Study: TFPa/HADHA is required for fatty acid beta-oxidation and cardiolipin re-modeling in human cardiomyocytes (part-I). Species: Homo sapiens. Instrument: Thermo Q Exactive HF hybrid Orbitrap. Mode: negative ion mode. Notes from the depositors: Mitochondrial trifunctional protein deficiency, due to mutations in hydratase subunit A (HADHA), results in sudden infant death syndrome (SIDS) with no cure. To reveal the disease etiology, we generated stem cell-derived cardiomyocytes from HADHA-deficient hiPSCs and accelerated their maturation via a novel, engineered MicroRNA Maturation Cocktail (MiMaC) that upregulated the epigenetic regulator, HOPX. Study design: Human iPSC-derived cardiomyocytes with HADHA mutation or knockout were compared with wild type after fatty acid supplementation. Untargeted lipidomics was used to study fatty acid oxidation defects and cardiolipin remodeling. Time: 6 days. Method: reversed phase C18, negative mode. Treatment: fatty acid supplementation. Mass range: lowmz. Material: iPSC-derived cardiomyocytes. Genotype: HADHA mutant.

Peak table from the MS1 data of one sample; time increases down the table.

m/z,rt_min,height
136.891,5.85,1.6e5
339.200,5.85,1.5e5
473.282,5.85,1.3e5
187.636,5.85,6.0e5
187.642,5.85,3.3e5
187.887,5.85,3.0e5
311.169,5.85,2.0e5
739.549,5.85,2.0e5
187.892,5.85,1.7e5
239.095,5.85,1.3e5
212.055,5.86,2.3e5
730.541,5.86,1.3e5
211.227,5.87,2.3e5
212.927,5.87,2.2e5
215.899,5.87,1.6e5
1082.821,5.87,1.2e5
115.919,5.88,5.2e5
832.549,5.88,4.7e5
738.546,5.88,4.1e5
394.263,5.88,4.0e5
850.471,5.88,3.8e5
325.184,5.88,3.4e5
116.927,5.88,2.9e5
813.542,5.88,1.5e5
316.104,5.88,4.3e5
818.533,5.88,1.8e5
304.246,5.88,1.8e5
156.980,5.88,1.7e5
750.927,5.88,1.5e5
171.102,5.88,1.4e5
339.233,5.88,1.4e5
369.241,5.88,1.2e5
255.073,5.89,1.5e5
359.153,5.90,2.3e5
367.244,5.91,4.0e5
896.640,5.91,3.5e5
764.561,5.91,2.8e5
181.636,5.91,1.4e5
144.019,5.91,1.3e5
803.630,5.91,6.5e5
856.608,5.91,5.4e5
208.353,5.91,1.5e5
215.897,5.91,1.5e5
119.024,5.92,2.2e5
286.112,5.92,1.7e5
829.646,5.92,1.6e5
843.661,5.93,4.6e5
127.000,5.94,8.2e5
703.548,5.94,4.9e5
585.513,5.94,2.3e5
118.003,5.94,1.8e5
549.537,5.94,1.5e5
808.550,5.94,1.5e5
709.521,5.94,1.3e5
304.249,5.94,1.3e5
269.212,5.94,1.1e5
612.532,5.95,3.9e5
830.631,5.95,1.2e5
212.100,5.95,1.2e5
605.447,5.95,1.1e5
212.021,5.95,5.1e5
331.267,5.95,2.0e5
902.612,5.95,1.4e5
302.089,5.96,3.0e5
208.350,5.96,1.4e5
888.596,5.97,2.1e5
101.933,5.98,1.8e5
112.984,5.98,1.6e5
753.564,5.98,5.8e5
778.575,5.98,5.4e5
855.664,5.98,2.5e5
215.899,5.98,1.6e5
823.582,5.98,1.4e5
738.546,5.99,3.8e5
854.629,5.99,3.7e5
765.564,5.99,1.9e5
420.323,5.99,1.4e5
840.616,5.99,1.1e5
914.612,6.00,1.8e5
304.242,6.01,1.3e5
465.327,6.01,1.3e5
599.490,6.02,1.1e5
383.175,6.03,2.0e5
850.560,6.04,2.4e5
341.128,6.04,1.5e5
606.548,6.04,1.1e5
211.656,6.04,1.2e5
192.139,6.05,2.8e5
577.415,6.05,2.5e5
619.462,6.05,1.9e5
192.144,6.05,1.5e5
549.537,6.05,1.5e5
836.544,6.05,1.4e5
313.079,6.06,7.4e5
223.028,6.06,5.2e5
612.533,6.06,3.8e5
585.514,6.06,2.7e5
240.058,6.06,2.4e5
434.338,6.06,2.0e5
928.628,6.06,1.9e5
241.056,6.06,1.7e5
149.009,6.06,1.6e5
822.580,6.06,1.5e5
192.390,6.06,1.2e5
199.170,6.06,1.2e5
873.643,6.07,5.6e5
132.019,6.07,4.4e5
142.019,6.07,2.6e5
715.548,6.07,1.3e5
211.230,6.07,1.2e5
298.130,6.08,2.7e5
114.935,6.08,1.9e5
166.040,6.08,1.7e5
139.006,6.08,2.2e5
212.100,6.08,1.4e5
171.066,6.09,1.2e5
661.506,6.10,5.5e5
212.090,6.10,4.1e5
858.623,6.10,3.6e5
582.547,6.10,1.4e5
803.520,6.10,1.1e5
212.015,6.11,5.5e5
776.561,6.11,5.0e5
800.544,6.11,2.8e5
786.529,6.11,2.2e5
146.965,6.11,1.9e5
369.241,6.11,1.5e5
842.630,6.11,1.3e5
114.935,6.11,1.8e5
127.000,6.12,9.2e5
856.644,6.12,2.9e5
568.531,6.12,2.0e5
870.623,6.12,1.1e5
345.137,6.13,1.8e5
834.565,6.14,3.4e5
820.548,6.14,2.1e5
649.554,6.14,1.9e5
135.035,6.15,2.0e5
304.248,6.15,1.5e5
701.537,6.15,9.2e5
724.520,6.15,8.1e5
687.521,6.15,5.3e5
826.559,6.15,4.9e5
714.545,6.15,2.9e5
844.608,6.15,1.5e5
186.144,6.15,1.4e5
155.070,6.15,1.3e5
186.390,6.15,1.2e5
704.550,6.15,1.2e5
134.893,6.16,3.0e5
625.505,6.16,2.6e5
186.139,6.16,2.3e5
156.139,6.16,2.0e5
188.140,6.16,1.7e5
152.635,6.16,1.6e5
212.019,6.17,8.3e5
211.228,6.17,2.0e5
212.927,6.17,1.9e5
208.350,6.17,1.6e5
141.000,6.18,5.2e5
255.073,6.18,1.5e5
813.547,6.19,1.4e5
827.563,6.20,2.3e5
162.066,6.20,1.1e5
782.571,6.21,4.5e5
294.179,6.21,1.7e5
812.544,6.21,2.6e5
272.096,6.21,1.6e5
473.283,6.21,1.5e5
394.263,6.22,5.9e5
637.506,6.22,5.0e5
325.184,6.22,2.3e5
820.588,6.22,2.3e5
114.935,6.22,2.0e5
212.129,6.23,7.7e5
805.621,6.24,1.2e5
637.561,6.24,1.2e5
198.059,6.25,1.6e5
857.677,6.25,1.6e5
627.477,6.25,1.1e5
626.529,6.26,2.1e5
121.039,6.26,1.9e5
215.897,6.26,1.6e5
636.558,6.27,2.8e5
212.093,6.27,2.6e5
114.935,6.27,1.6e5
875.687,6.27,1.3e5
111.019,6.27,1.3e5
750.541,6.27,1.2e5
367.244,6.27,8.2e5
755.579,6.27,7.7e5
115.919,6.27,5.6e5
146.965,6.27,5.2e5
794.572,6.27,5.2e5
653.550,6.27,4.0e5
116.927,6.27,3.9e5
889.703,6.27,3.8e5
650.574,6.27,2.9e5
331.267,6.27,2.5e5
804.616,6.27,2.1e5
